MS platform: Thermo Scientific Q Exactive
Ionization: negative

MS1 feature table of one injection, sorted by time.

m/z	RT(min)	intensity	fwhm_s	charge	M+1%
190.936	9.47	1.5e5	3	-	-
138.971	9.47	4.9e4	6	-	-
523.998	9.47	4.2e4	8	-	-
500.972	9.47	3.8e4	6	-	-
123.858	9.47	3.6e4	15	-	-
425.081	9.48	1.0e5	12	-	-
174.988	9.48	6.9e4	3	-	-
176.861	9.48	6.6e4	4	-	-
392.905	9.48	3.2e4	11	-	-
140.977	9.49	1.9e5	21	-	-
546.930	9.49	3.4e4	13	-	-
80.963	9.50	3.4e5	22	-	-
191.104	9.50	1.5e5	6	-	-
141.071	9.50	1.5e5	6	-	-
198.983	9.50	5.9e4	22	-	-
644.907	9.50	5.5e4	18	-	-
116.983	9.50	4.0e4	15	-	-
123.946	9.50	3.5e4	6	-	-
488.877	9.51	2.9e5	14	-	-
97.974	9.51	1.8e5	6	-	-
610.799	9.51	6.3e4	10	-	-
220.943	9.51	4.4e4	15	-	-
132.946	9.51	4.2e4	19	-	-
205.160	9.51	3.1e4	17	-	-
398.886	9.52	1.2e5	14	-	-
98.956	9.52	9.9e4	20	-	-
294.928	9.52	9.6e4	16	-	-
138.980	9.52	8.4e4	19	-	-
202.932	9.52	7.0e4	16	-	-
386.973	9.52	4.1e4	7	-	-
305.069	9.52	4.1e4	8	-	-
159.965	9.53	3.8e5	64	-	-
198.918	9.53	2.7e5	24	-	-
190.935	9.53	1.1e5	8	-	-
118.927	9.53	3.1e4	4	-	-
148.906	9.54	1.2e5	19	-	-
586.854	9.55	9.1e4	13	-	-
289.115	9.55	6.8e4	8	-	-
330.879	9.55	3.9e4	6	-	-
280.910	9.55	3.6e4	8	-	-
326.188	9.55	3.3e4	30	-	-
117.929	9.56	2.4e5	15	-	-
86.000	9.56	2.0e5	11	-	-
510.859	9.56	1.5e5	18	-	-
195.035	9.56	1.1e5	3	-	-
608.836	9.56	8.6e4	17	-	-
191.105	9.56	6.8e4	3	-	-
177.012	9.56	6.1e4	3	-	-
684.830	9.56	5.8e4	10	-	-
79.963	9.56	4.9e4	17	-	-
397.890	9.56	3.4e4	12	-	-
412.882	9.57	3.4e5	21	-	-
294.872	9.57	9.9e4	11	-	-
496.863	9.57	9.0e4	13	-	-
512.822	9.57	7.9e4	13	-	-
196.984	9.57	4.8e4	4	-	-
175.946	9.57	4.0e4	16	-	-
706.812	9.57	3.5e4	16	-	-
198.893	9.58	1.9e5	12	-	-
140.963	9.58	1.7e5	9	-	-
122.966	9.58	4.5e4	8	-	-
414.846	9.58	4.3e4	10	-	-
290.945	9.58	4.1e4	11	-	-
194.900	9.59	3.6e5	13	-	-
136.892	9.59	1.0e5	12	-	-
334.880	9.59	7.9e4	27	-	-
232.902	9.59	5.2e4	19	-	-
180.900	9.59	3.4e4	6	-	-
134.895	9.60	2.7e5	13	-	-
99.926	9.60	2.0e5	12	-	-
226.830	9.60	4.9e4	8	-	-
132.924	9.60	3.3e4	6	-	-
142.925	9.60	3.3e4	14	-	-
78.936	9.61	3.3e5	4	-	-
194.937	9.61	3.2e5	20	-	-
141.070	9.61	1.7e5	7	-	-
195.033	9.61	1.3e5	4	-	-
191.104	9.61	7.4e4	7	-	-
118.927	9.61	7.2e4	5	-	-
177.011	9.61	6.6e4	5	-	-
371.538	9.61	6.4e4	7	-	-
161.914	9.61	4.3e4	12	-	-
83.049	9.61	3.7e4	10	-	-
78.937	9.62	2.4e5	3	-	-
296.820	9.62	1.8e5	9	1	27
161.936	9.62	5.0e4	13	-	-
139.980	9.62	4.6e4	25	-	-
135.895	9.62	4.2e4	8	-	-
300.909	9.62	3.5e4	12	-	-
160.935	9.63	3.8e5	8	-	-
184.955	9.63	5.5e4	10	-	-
179.976	9.63	5.0e4	15	-	-
179.884	9.63	4.9e4	12	-	-
742.883	9.63	3.8e4	9	-	-
114.934	9.64	1.0e5	14	-	-
174.934	9.64	5.1e4	13	-	-
604.069	9.64	3.4e4	5	-	-
119.017	9.65	2.6e5	7	-	-
115.921	9.65	7.3e4	14	-	-
289.511	9.65	6.4e4	3	2	44
177.012	9.65	4.8e4	7	-	-
630.818	9.66	3.4e4	22	-	-
179.038	9.67	1.9e5	4	-	-
159.939	9.67	1.6e5	17	-	-
196.807	9.67	5.1e4	9	-	-
176.861	9.67	5.0e4	12	-	-
601.009	9.67	4.2e4	5	-	-
156.945	9.67	3.9e4	14	-	-
403.998	9.67	3.4e4	7	-	-
113.025	9.68	1.2e5	9	-	-
323.029	9.68	3.3e4	6	-	-
78.936	9.69	3.2e5	7	-	-
85.029	9.69	1.3e5	4	-	-
175.025	9.69	7.9e4	9	-	-
262.032	9.69	3.2e4	8	-	-
158.925	9.71	3.3e5	3	-	-
259.022	9.71	2.0e5	8	1	11
194.860	9.71	9.6e4	11	-	-
115.004	9.72	9.3e4	19	-	-
265.043	9.72	9.2e4	8	-	-
105.955	9.72	6.0e4	5	-	-
356.999	9.73	3.7e4	7	-	-
254.959	9.75	1.3e5	13	-	-
312.464	9.75	1.0e5	8	2	30
190.935	9.75	7.7e4	18	-	-
505.624	9.75	4.6e4	10	-	-
252.992	9.75	4.1e4	9	-	-
158.925	9.76	2.8e5	10	-	-
701.942	9.76	6.8e4	8	-	-
587.979	9.76	6.0e4	9	-	-
322.970	9.76	3.4e4	8	-	-
252.491	9.77	3.2e5	8	-	-
141.070	9.77	1.7e5	7	-	-
263.475	9.77	1.1e5	9	2	21
625.947	9.77	8.3e4	10	-	-
191.103	9.77	7.6e4	7	-	-
195.033	9.77	5.8e4	7	-	-
603.965	9.78	3.5e5	9	1	11
78.981	9.78	2.6e5	7	-	-
527.970	9.78	1.9e5	9	-	-
83.049	9.78	4.2e4	6	-	-
723.924	9.78	3.8e4	11	-	-
312.172	9.78	3.3e4	20	-	-
506.355	9.79	4.4e4	9	-	-
293.486	9.80	8.6e4	11	2	25
78.936	9.82	1.7e5	7	-	-
190.937	9.82	4.3e4	4	-	-
273.002	9.84	2.4e5	8	-	-
402.011	9.84	8.4e4	10	-	-
370.979	9.84	4.8e4	7	-	-
138.971	9.84	4.1e4	50	-	-
140.963	9.88	1.9e5	7	-	-
83.001	9.88	4.6e4	27	-	-
236.903	9.88	3.7e4	41	-	-
164.021	9.91	5.5e4	29	-	-
97.000	9.92	1.7e5	4	-	-
434.864	9.92	6.1e4	23	-	-
532.841	9.93	5.5e4	20	-	-
140.963	9.95	2.0e5	4	-	-
115.004	9.96	7.1e4	13	-	-
336.044	9.97	3.2e4	24	-	-
96.980	9.98	5.0e4	8	-	-
140.963	9.99	2.0e5	7	-	-
105.955	10.01	6.8e4	21	-	-
140.964	10.02	1.2e5	9	-	-
141.071	10.04	2.0e5	5	-	-
191.104	10.04	8.4e4	11	-	-
83.049	10.04	4.5e4	19	-	-
293.997	10.04	4.3e4	20	-	-
216.020	10.05	3.9e4	28	-	-
136.863	10.06	3.8e4	10	-	-
337.040	10.07	9.1e4	32	-	-
122.033	10.08	1.8e5	9	-	-
254.913	10.08	1.2e5	58	-	-
140.964	10.09	1.9e5	3	-	-
78.937	10.09	1.2e5	4	-	-
190.936	10.09	8.0e4	4	-	-
97.001	10.11	3.7e5	4	-	-
294.993	10.11	1.6e5	24	-	-
115.004	10.11	6.7e4	7	-	-
442.017	10.11	6.0e4	15	-	-
141.071	10.12	2.0e5	4	-	-
378.013	10.12	1.0e5	20	-	-
475.989	10.12	6.4e4	19	-	-
78.981	10.13	1.2e5	8	-	-
141.070	10.15	2.0e5	4	-	-
191.104	10.15	9.2e4	7	-	-
242.201	10.15	4.0e4	7	-	-
399.994	10.16	4.8e4	27	-	-
96.939	10.17	3.3e5	4	-	-
96.939	10.19	3.7e5	3	-	-
122.033	10.19	1.7e5	7	-	-
402.995	10.20	1.5e5	12	1	10
105.955	10.20	6.8e4	11	-	-
191.105	10.20	6.0e4	3	-	-
259.022	10.20	4.7e4	9	-	-
497.971	10.20	3.9e4	25	-	-
281.039	10.20	3.2e4	20	-	-
96.939	10.21	3.5e5	4	-	-
140.963	10.21	2.0e5	10	-	-
